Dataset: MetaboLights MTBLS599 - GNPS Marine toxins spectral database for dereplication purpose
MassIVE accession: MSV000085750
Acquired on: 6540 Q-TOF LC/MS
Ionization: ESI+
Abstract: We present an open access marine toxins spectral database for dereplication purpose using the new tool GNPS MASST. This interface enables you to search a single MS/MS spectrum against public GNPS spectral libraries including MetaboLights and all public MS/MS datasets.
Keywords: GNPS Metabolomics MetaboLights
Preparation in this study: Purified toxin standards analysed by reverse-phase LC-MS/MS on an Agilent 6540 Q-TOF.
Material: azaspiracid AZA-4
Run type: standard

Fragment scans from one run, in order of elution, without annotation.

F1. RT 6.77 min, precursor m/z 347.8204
62.9289|14;67.0540|20
69.0701|23;71.0854|29
81.0698|19;83.0852|14
85.1006|17;89.0595|100
95.0852|20;133.0871|14

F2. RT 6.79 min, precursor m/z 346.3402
67.0538|22;69.0699|24
71.0854|30;73.0282|20
81.0695|26;83.0854|19
85.1009|16;89.0596|100
95.0856|21;133.0859|18

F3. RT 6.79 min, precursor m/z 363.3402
62.9288|18;67.0539|22
69.0700|28;71.0854|38
81.0693|24;83.0851|18
85.1011|15;89.0598|100
95.0853|22;133.0863|16

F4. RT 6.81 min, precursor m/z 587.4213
62.9289|21;67.0538|31
69.0695|33;71.0854|52
77.0382|20;81.0695|32
85.1007|24;89.0595|100
95.0852|30;109.1007|22

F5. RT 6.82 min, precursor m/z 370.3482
62.9288|23;67.0540|27
69.0696|32;71.0854|45
81.0698|32;83.0848|24
85.1006|18;89.0592|100
95.0853|30;109.1006|21

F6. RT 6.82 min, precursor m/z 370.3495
62.9285|22;67.0541|25
69.0699|28;71.0853|39
81.0695|31;83.0856|17
85.1011|20;89.0598|100
95.0849|29;109.1007|20

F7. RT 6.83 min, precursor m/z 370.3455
62.9286|22;67.0535|28
69.0696|31;71.0853|44
79.0540|18;81.0694|26
83.0852|19;89.0594|100
95.0849|32;109.1006|18

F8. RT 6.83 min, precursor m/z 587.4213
62.9289|23;67.0539|30
69.0696|33;71.0854|48
81.0695|28;83.0852|21
85.1005|21;89.0594|100
95.0849|32;109.1007|21

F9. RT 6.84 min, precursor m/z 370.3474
62.9289|27;67.0540|34
69.0698|33;71.0854|48
77.0383|21;81.0695|33
83.0853|25;85.1010|24
89.0596|100;95.0854|29

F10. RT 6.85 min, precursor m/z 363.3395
62.9286|20;67.0537|30
69.0697|32;71.0854|40
79.0540|22;81.0695|33
83.0858|21;85.1008|20
89.0596|100;95.0854|30

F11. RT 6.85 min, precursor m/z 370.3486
62.9286|25;67.0541|33
69.0699|30;71.0854|44
81.0699|31;83.0854|23
85.1007|24;89.0596|100
95.0854|27;109.1005|22

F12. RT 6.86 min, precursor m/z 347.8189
62.9289|22;67.0544|26
69.0697|34;71.0851|46
81.0698|34;83.0858|22
89.0596|100;91.0540|19
95.0855|31;109.1007|19

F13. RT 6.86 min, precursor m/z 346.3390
62.9289|20;67.0541|30
69.0695|30;71.0853|54
81.0698|39;83.0852|20
85.1008|23;89.0596|100
95.0849|35;133.0857|20

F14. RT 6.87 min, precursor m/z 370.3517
62.9290|25;67.0540|29
69.0696|36;71.0853|48
81.0692|32;83.0857|25
89.0596|100;91.0538|21
95.0848|28;109.1009|24

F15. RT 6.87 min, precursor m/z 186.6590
62.9287|27;67.0536|39
69.0696|41;71.0852|49
81.0696|40;83.0852|23
89.0595|100;95.0853|37
109.1005|27;133.0857|23

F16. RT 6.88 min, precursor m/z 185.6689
62.9287|27;67.0539|36
69.0697|35;71.0853|50
79.0539|21;81.0698|37
83.0851|29;89.0596|100
91.0542|22;95.0847|31

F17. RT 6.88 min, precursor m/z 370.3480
62.9286|25;67.0539|36
69.0696|37;71.0853|51
77.0382|19;81.0693|33
83.0847|24;89.0596|100
95.0852|34;109.1001|20

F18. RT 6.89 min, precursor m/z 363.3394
62.9288|24;67.0542|36
69.0695|28;71.0852|42
81.0698|30;83.0850|25
89.0594|100;91.0542|19
95.0849|34;109.1007|21

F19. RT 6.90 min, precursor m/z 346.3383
62.9286|32;67.0540|32
69.0697|32;71.0853|53
81.0694|35;83.0853|21
85.1014|22;89.0594|100
95.0853|37;109.1008|23

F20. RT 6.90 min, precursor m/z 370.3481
62.9287|29;67.0541|41
69.0697|38;71.0851|40
81.0695|39;83.0849|24
89.0595|100;91.0536|25
95.0851|38;109.1005|26

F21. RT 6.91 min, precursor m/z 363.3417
62.9288|26;67.0537|40
69.0697|43;71.0855|52
77.0384|27;81.0693|36
83.0851|25;89.0595|100
95.0850|38;109.1003|30

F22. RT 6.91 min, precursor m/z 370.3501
60.0448|38;62.9288|22
67.0540|34;69.0696|40
71.0854|52;81.0697|34
83.0854|33;89.0595|100
95.0851|36;109.1007|23

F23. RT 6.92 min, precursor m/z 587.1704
60.0442|56;62.9288|23
67.0543|31;69.0700|44
71.0854|49;81.0696|38
83.0850|26;89.0595|100
95.0850|37;109.1006|24

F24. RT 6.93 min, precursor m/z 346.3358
60.0443|100;62.9288|26
67.0540|32;69.0695|28
71.0856|31;81.0696|31
83.0852|23;89.0594|75
95.0852|30;109.1005|18

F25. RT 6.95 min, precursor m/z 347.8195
60.0442|100;62.9285|26
67.0540|33;69.0696|39
71.0852|41;81.0694|42
83.0850|22;89.0594|74
95.0850|34;109.1003|24

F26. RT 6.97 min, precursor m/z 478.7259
60.0441|45;67.0538|53
69.0697|55;71.0489|37
71.0853|46;81.0695|55
89.0595|100;95.0849|47
109.1005|33;197.0800|45

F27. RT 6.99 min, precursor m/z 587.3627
62.9224|34;67.0474|40
69.0626|45;71.0782|46
81.0613|37;83.0773|29
89.0507|100;95.0757|40
109.0901|29;197.0612|40

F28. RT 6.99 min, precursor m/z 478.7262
62.9287|31;67.0543|52
69.0697|42;71.0489|38
71.0851|48;81.0698|42
89.0595|100;95.0852|43
109.1009|31;197.0808|42

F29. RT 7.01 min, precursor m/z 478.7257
62.9287|31;67.0540|42
69.0697|42;71.0489|37
71.0853|47;81.0699|43
83.0855|31;89.0595|100
95.0853|46;197.0810|41

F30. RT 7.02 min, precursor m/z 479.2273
62.9286|38;67.0538|44
69.0695|38;71.0490|35
71.0850|41;81.0693|39
87.0438|29;89.0596|100
95.0854|39;197.0803|35

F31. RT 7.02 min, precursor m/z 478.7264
62.9286|33;67.0540|49
69.0700|46;71.0489|38
71.0853|46;81.0693|46
83.0853|29;89.0596|100
95.0853|41;197.0804|41

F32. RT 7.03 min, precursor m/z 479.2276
62.9287|39;67.0539|42
69.0698|48;71.0487|41
71.0851|52;81.0696|44
83.0849|37;89.0596|100
95.0849|44;197.0803|41

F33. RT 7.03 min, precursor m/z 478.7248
62.9288|36;67.0541|39
69.0697|46;71.0492|40
71.0852|49;81.0699|48
83.0849|35;89.0595|100
95.0851|45;197.0802|37

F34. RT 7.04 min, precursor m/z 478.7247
62.9284|33;67.0542|36
69.0694|36;71.0490|30
71.0855|42;81.0699|34
83.0853|31;89.0595|100
95.0846|37;197.0804|35

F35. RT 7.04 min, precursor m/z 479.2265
62.9287|40;67.0539|46
69.0699|49;71.0486|38
71.0851|42;81.0698|43
83.0853|31;89.0594|100
95.0854|38;197.0804|39

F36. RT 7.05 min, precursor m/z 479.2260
62.9285|34;67.0540|40
69.0700|46;71.0488|34
71.0854|48;81.0699|43
89.0595|100;95.0852|40
109.1009|31;197.0799|40

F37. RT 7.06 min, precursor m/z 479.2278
62.9286|32;67.0539|53
69.0701|48;71.0490|40
71.0852|51;81.0697|47
83.0851|32;89.0594|100
95.0851|50;197.0804|48

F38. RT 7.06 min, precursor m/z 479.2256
62.9288|32;67.0538|38
69.0694|43;71.0487|41
71.0853|48;81.0694|41
83.0855|32;89.0592|100
95.0850|49;197.0805|50

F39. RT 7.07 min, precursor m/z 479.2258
62.9287|29;67.0540|37
69.0695|46;71.0488|41
71.0853|45;81.0697|33
83.0849|28;89.0596|100
95.0847|43;197.0800|46

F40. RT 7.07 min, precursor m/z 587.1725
67.0539|43;69.0698|39
71.0488|43;71.0854|50
81.0696|45;83.0850|32
89.0596|100;91.0536|32
95.0848|44;197.0805|46

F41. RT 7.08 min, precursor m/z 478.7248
67.0540|37;69.0696|31
71.0490|35;71.0853|46
81.0697|38;83.0852|30
89.0593|100;91.0538|30
95.0851|35;197.0802|40

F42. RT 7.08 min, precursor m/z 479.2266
62.9287|39;67.0538|37
69.0699|44;71.0489|33
71.0853|37;81.0696|42
89.0593|100;91.0539|41
95.0849|43;197.0800|35

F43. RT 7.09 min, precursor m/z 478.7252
62.9288|37;67.0538|41
69.0698|45;71.0854|49
81.0697|41;89.0593|100
91.0543|47;95.0851|37
109.1006|34;197.0800|36

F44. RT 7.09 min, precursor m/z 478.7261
67.0536|42;69.0699|40
71.0491|36;71.0853|39
81.0696|40;83.0851|29
89.0596|100;91.0540|44
95.0848|40;197.0797|34

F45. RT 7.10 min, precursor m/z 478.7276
62.9288|37;67.0541|38
69.0697|42;71.0486|30
71.0853|43;81.0695|44
83.0849|27;89.0596|100
91.0541|49;95.0850|41

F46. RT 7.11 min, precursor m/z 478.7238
62.9285|39;67.0540|50
69.0697|53;71.0852|47
81.0698|49;83.0853|37
89.0594|100;91.0541|45
95.0850|45;109.1006|32

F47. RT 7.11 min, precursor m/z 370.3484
62.9288|33;67.0536|50
69.0698|44;71.0483|32
71.0852|56;81.0696|57
83.0848|31;89.0596|100
91.0539|52;95.0853|45

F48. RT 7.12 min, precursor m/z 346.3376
62.9285|31;67.0543|33
69.0695|47;71.0854|47
81.0697|44;83.0849|29
89.0594|100;91.0541|34
95.0850|46;109.1005|25

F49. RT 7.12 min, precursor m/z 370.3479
62.9287|40;67.0537|42
69.0696|46;71.0855|43
81.0697|40;83.0850|30
89.0593|100;91.0538|33
95.0853|34;109.1003|27

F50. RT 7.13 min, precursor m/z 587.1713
62.9286|38;67.0539|47
69.0696|61;71.0852|52
81.0697|53;83.0853|34
89.0592|100;91.0538|33
95.0850|42;109.1007|33

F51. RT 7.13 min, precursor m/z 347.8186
62.9286|34;67.0541|44
69.0695|51;71.0852|40
81.0695|38;83.0855|34
85.1011|25;89.0595|100
91.0537|26;95.0854|39

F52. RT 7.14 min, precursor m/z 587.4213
62.9285|31;67.0539|40
69.0693|45;71.0854|42
81.0697|39;83.0851|34
89.0597|100;91.0541|23
95.0853|44;109.1008|23

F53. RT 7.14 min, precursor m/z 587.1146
62.9226|31;67.0476|42
69.0631|52;71.0782|44
79.0463|25;81.0620|40
89.0507|100;95.0758|45
109.0897|35;133.0744|24

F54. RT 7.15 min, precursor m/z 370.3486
62.9289|32;67.0536|39
69.0699|40;71.0854|44
81.0694|46;83.0852|28
89.0596|100;95.0852|40
109.1004|27;133.0861|27

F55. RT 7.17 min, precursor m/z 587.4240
62.9286|35;67.0539|41
69.0698|56;71.0852|52
81.0698|46;83.0853|30
89.0598|100;91.0539|28
95.0851|56;109.1004|33

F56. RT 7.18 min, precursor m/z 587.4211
62.9286|31;67.0539|56
69.0697|58;71.0854|52
77.0382|28;81.0698|66
83.0850|36;89.0593|100
95.0849|59;109.1008|40

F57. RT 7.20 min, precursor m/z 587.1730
62.9288|32;67.0536|42
69.0696|43;71.0855|41
81.0697|48;83.0854|30
89.0593|100;95.0849|48
109.1004|30;309.2783|28

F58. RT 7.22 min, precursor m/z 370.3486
62.9285|29;67.0542|32
69.0696|39;71.0854|30
81.0699|42;83.0852|26
89.0592|100;95.0850|34
109.1003|20;309.2782|29

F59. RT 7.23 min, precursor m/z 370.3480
62.9286|32;67.0537|32
69.0696|34;71.0852|43
81.0695|38;83.0853|26
89.0594|100;95.0847|36
109.1002|25;309.2781|37

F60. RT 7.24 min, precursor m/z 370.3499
62.9286|28;67.0538|38
69.0698|38;71.0852|38
73.0281|28;81.0696|43
89.0593|100;95.0851|33
109.1008|26;309.2774|30

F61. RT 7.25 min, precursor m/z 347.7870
62.9226|32;67.0473|32
69.0627|40;71.0784|37
81.0614|29;83.0770|26
89.0508|100;95.0757|34
109.0896|27;309.2479|35

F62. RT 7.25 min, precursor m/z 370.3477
62.9287|31;67.0537|36
69.0696|49;71.0854|44
73.0282|27;81.0695|43
83.0850|31;89.0596|100
95.0855|44;309.2783|47

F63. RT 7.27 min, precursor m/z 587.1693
62.9288|33;67.0538|36
69.0699|37;71.0851|46
81.0694|45;85.1009|24
89.0594|100;95.0850|34
109.1006|28;309.2784|32

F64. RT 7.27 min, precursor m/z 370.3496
62.9286|35;67.0536|45
69.0697|41;71.0853|52
81.0696|46;83.0845|29
89.0593|100;95.0852|42
109.1006|28;309.2781|35

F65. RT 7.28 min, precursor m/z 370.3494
62.9287|30;67.0541|37
69.0697|33;71.0853|46
81.0695|33;83.0847|34
89.0593|100;95.0847|42
109.1008|29;309.2785|34

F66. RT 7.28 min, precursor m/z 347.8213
62.9286|35;67.0539|38
69.0695|49;71.0854|46
73.0280|27;81.0697|36
83.0852|32;89.0593|100
95.0846|46;309.2783|35

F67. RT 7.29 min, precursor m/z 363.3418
62.9287|26;67.0541|36
69.0697|44;71.0852|52
81.0698|37;83.0852|34
89.0594|100;95.0853|34
109.1007|26;309.2780|32

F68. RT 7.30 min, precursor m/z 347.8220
62.9284|25;67.0538|38
69.0695|36;71.0851|46
81.0696|40;89.0596|100
91.0539|24;95.0852|37
109.1006|24;309.2779|30

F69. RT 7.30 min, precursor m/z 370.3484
62.9285|34;67.0538|36
69.0698|39;71.0850|42
81.0694|42;83.0853|33
89.0594|100;95.0855|36
109.1006|30;309.2780|29

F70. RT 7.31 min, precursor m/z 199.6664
62.9287|31;67.0540|43
69.0699|44;71.0854|44
81.0692|43;83.0852|29
85.1009|23;89.0596|100
95.0852|39;109.1011|29

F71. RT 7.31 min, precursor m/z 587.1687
62.9286|27;67.0541|31
69.0696|42;71.0852|45
81.0693|36;83.0853|28
89.0596|100;91.0537|25
95.0847|46;309.2778|28

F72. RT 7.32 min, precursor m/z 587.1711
62.9288|30;67.0540|38
69.0695|42;71.0853|51
81.0697|38;83.0851|29
89.0594|100;95.0852|40
109.1003|31;309.2783|29

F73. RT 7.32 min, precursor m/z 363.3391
62.9286|28;67.0539|36
69.0696|50;71.0853|44
81.0693|42;83.0855|26
87.0436|25;89.0595|100
95.0854|45;309.2783|30

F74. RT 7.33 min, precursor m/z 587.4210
62.9286|36;67.0539|47
69.0696|42;71.0853|52
81.0696|51;83.0850|34
89.0593|100;95.0850|39
109.1005|27;309.2775|27

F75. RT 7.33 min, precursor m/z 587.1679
62.9283|34;67.0537|37
69.0693|38;71.0852|51
81.0696|49;83.0850|30
89.0594|100;95.0848|38
109.1004|31;133.0854|26

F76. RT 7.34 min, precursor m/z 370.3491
62.9288|32;67.0541|47
69.0698|37;71.0852|51
81.0692|42;83.0850|27
89.0594|100;91.0538|27
95.0845|36;109.1000|28

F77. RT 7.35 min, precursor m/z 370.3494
62.9288|35;67.0538|37
69.0696|39;71.0853|53
81.0692|41;83.0854|25
89.0593|100;91.0537|23
95.0850|48;109.1005|26

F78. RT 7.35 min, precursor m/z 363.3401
62.9286|38;67.0541|38
69.0699|39;71.0854|44
73.0282|27;81.0692|45
83.0851|30;89.0594|100
95.0849|34;109.1004|30

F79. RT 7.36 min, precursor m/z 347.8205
62.9288|33;67.0537|40
69.0695|50;71.0854|61
73.0286|31;81.0696|50
83.0853|32;89.0594|100
91.0534|29;95.0848|46

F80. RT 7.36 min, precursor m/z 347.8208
62.9290|31;67.0540|46
69.0695|38;71.0855|39
73.0284|21;81.0697|41
83.0853|30;89.0594|100
95.0854|35;109.1002|23

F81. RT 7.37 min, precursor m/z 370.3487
62.9286|35;67.0539|35
69.0695|37;71.0854|50
73.0281|28;81.0695|41
83.0853|25;89.0595|100
95.0853|36;109.1009|30

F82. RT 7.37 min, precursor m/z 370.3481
60.0805|31;62.9288|34
67.0539|39;69.0697|49
71.0852|46;81.0696|45
83.0850|29;89.0594|100
95.0850|39;133.0871|25

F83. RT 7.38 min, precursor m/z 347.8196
60.0806|42;62.9286|32
67.0539|51;69.0699|47
71.0856|49;81.0696|36
83.0851|34;89.0595|100
91.0539|30;95.0852|41

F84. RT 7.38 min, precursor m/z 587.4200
60.0804|40;62.9288|30
67.0537|37;69.0696|37
71.0849|42;79.0535|25
81.0693|42;83.0855|28
89.0598|100;95.0847|35

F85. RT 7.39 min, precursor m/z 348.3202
60.0806|64;62.9285|37
67.0540|38;69.0695|42
71.0854|55;81.0697|46
83.0857|29;89.0594|100
95.0851|44;109.1006|26

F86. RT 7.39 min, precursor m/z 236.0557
60.0806|63;62.9286|44
67.0536|40;69.0696|39
71.0852|51;73.0282|27
81.0697|46;83.0852|33
89.0593|100;95.0850|41

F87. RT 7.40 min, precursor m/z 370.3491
60.0805|80;62.9286|56
67.0540|49;69.0696|44
71.0852|49;73.0282|39
81.0695|45;89.0595|100
95.0849|45;109.1003|35

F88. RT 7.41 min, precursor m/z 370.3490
60.0804|58;62.9285|37
67.0539|43;69.0698|43
71.0854|52;73.0281|25
81.0692|39;83.0855|29
89.0594|100;95.0852|35

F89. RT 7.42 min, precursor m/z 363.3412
60.0805|49;62.9286|36
67.0537|42;69.0698|40
71.0851|49;73.0277|23
81.0698|40;89.0594|100
95.0849|37;109.1009|24

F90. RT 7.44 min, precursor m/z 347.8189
60.0803|28;62.9288|36
67.0540|43;69.0695|39
71.0853|52;73.0284|23
81.0690|36;89.0594|100
95.0848|46;109.1009|26

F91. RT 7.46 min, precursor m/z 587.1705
62.9283|47;67.0542|36
69.0698|48;71.0853|49
73.0282|31;81.0697|38
83.0854|25;89.0597|100
95.0851|41;109.1007|25

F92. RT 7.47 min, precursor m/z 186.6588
62.9286|44;67.0541|34
69.0696|39;71.0850|37
73.0282|22;81.0696|37
83.0850|25;87.0437|24
89.0595|100;95.0851|35

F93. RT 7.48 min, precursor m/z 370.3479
62.9288|42;67.0539|45
69.0695|34;71.0853|46
73.0280|31;77.0385|25
81.0694|35;89.0595|100
95.0854|38;109.1009|27

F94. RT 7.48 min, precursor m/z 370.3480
62.9285|38;67.0540|40
69.0695|35;71.0850|44
73.0282|28;81.0696|35
83.0855|29;89.0594|100
95.0850|46;109.1006|27

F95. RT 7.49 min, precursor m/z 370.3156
62.9230|33;67.0479|31
69.0635|36;71.0790|45
79.0470|22;81.0625|38
83.0777|27;89.0517|100
95.0770|35;133.0744|29

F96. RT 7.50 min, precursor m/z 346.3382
62.9290|35;67.0538|35
69.0697|38;71.0854|49
73.0281|28;81.0695|42
83.0850|25;89.0594|100
95.0850|46;109.1002|29

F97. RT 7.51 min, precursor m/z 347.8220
62.9289|50;67.0537|42
69.0692|42;71.0851|47
73.0282|29;79.0541|28
81.0695|37;83.0852|32
89.0595|100;95.0854|34

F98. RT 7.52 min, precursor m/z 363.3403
62.9286|38;67.0541|41
69.0696|42;71.0855|40
81.0694|43;89.0597|100
91.0541|28;95.0850|44
109.1007|28;133.0866|26

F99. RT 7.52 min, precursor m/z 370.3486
62.9286|36;67.0539|38
69.0694|42;71.0849|48
73.0278|27;81.0693|38
87.0436|26;89.0593|100
95.0849|39;109.1006|26

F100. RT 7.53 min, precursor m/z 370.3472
62.9286|40;67.0539|30
69.0696|48;71.0853|43
73.0283|26;81.0695|36
83.0851|33;89.0592|100
91.0538|26;95.0848|41

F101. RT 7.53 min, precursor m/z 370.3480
62.9288|37;67.0537|44
69.0697|38;71.0854|49
81.0697|43;83.0850|34
85.1011|27;89.0592|100
95.0850|41;133.0864|25

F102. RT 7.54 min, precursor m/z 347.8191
62.9287|32;67.0537|32
69.0697|43;71.0854|40
73.0282|27;77.0381|23
81.0695|35;83.0849|23
89.0594|100;95.0852|33

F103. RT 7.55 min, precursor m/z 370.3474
62.9286|42;67.0536|49
69.0695|53;71.0851|50
81.0695|46;83.0851|39
85.1006|30;87.0434|31
89.0592|100;95.0850|43

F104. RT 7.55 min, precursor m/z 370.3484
62.9286|41;67.0539|33
69.0695|33;71.0852|39
73.0280|26;81.0697|35
83.0854|25;89.0593|100
95.0850|36;133.0877|22

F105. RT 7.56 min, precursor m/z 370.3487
62.9285|41;67.0538|43
69.0695|39;71.0854|46
73.0282|30;81.0696|37
83.0850|27;85.1009|24
89.0595|100;95.0851|34

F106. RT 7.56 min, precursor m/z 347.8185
62.9286|40;67.0539|35
69.0694|40;71.0851|49
73.0281|32;81.0695|41
87.0434|28;89.0590|100
95.0848|39;133.0871|26

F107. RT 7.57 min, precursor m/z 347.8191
62.9286|38;67.0538|32
69.0696|37;71.0852|48
73.0282|30;81.0694|41
83.0851|30;89.0593|100
95.0848|39;133.0871|29

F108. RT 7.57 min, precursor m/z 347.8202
62.9286|44;67.0539|35
69.0693|40;71.0854|45
73.0280|31;77.0384|27
81.0696|39;83.0854|28
89.0592|100;95.0853|36

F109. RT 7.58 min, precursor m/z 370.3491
62.9290|43;67.0542|44
69.0698|40;71.0853|57
73.0278|41;81.0694|38
83.0854|27;85.1006|31
89.0592|100;95.0848|50

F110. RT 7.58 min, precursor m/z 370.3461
62.9285|40;67.0540|41
69.0696|41;71.0852|43
73.0281|31;81.0691|40
83.0854|29;89.0592|100
95.0848|43;109.1002|25

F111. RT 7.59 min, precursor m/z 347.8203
62.9286|45;67.0538|43
69.0693|35;71.0854|43
73.0279|28;77.0380|26
81.0695|44;89.0594|100
95.0849|38;133.0868|29

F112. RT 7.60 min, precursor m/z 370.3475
62.9286|43;67.0538|40
69.0697|40;71.0852|41
77.0380|25;81.0693|34
89.0592|100;95.0849|45
109.1008|25;133.0863|26

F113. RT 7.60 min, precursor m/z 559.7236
62.9288|44;67.0537|45
69.0695|34;71.0852|43
73.0279|30;81.0697|48
89.0594|100;95.0848|39
109.1009|28;133.0862|29

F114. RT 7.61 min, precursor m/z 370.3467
62.9285|44;67.0540|39
69.0697|37;71.0851|49
73.0281|33;81.0694|42
83.0854|31;89.0595|100
95.0855|40;283.2622|30

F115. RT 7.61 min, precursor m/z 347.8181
62.9286|36;67.0539|33
69.0699|42;71.0854|42
81.0693|36;83.0845|22
89.0594|100;95.0851|31
109.1003|23;133.0859|32

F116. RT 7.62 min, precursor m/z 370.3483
62.9288|44;67.0539|36
69.0693|30;71.0854|48
81.0692|44;83.0848|29
89.0594|100;95.0851|47
133.0869|26;283.2624|27

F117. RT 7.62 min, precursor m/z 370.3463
62.9287|44;67.0538|40
69.0694|37;71.0854|54
81.0698|40;83.0853|27
89.0594|100;95.0853|38
133.0872|25;283.2630|24

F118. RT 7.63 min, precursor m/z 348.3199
62.9287|57;67.0538|52
69.0696|43;71.0853|50
81.0694|50;83.0850|35
89.0591|100;95.0846|48
109.1009|31;133.0855|38
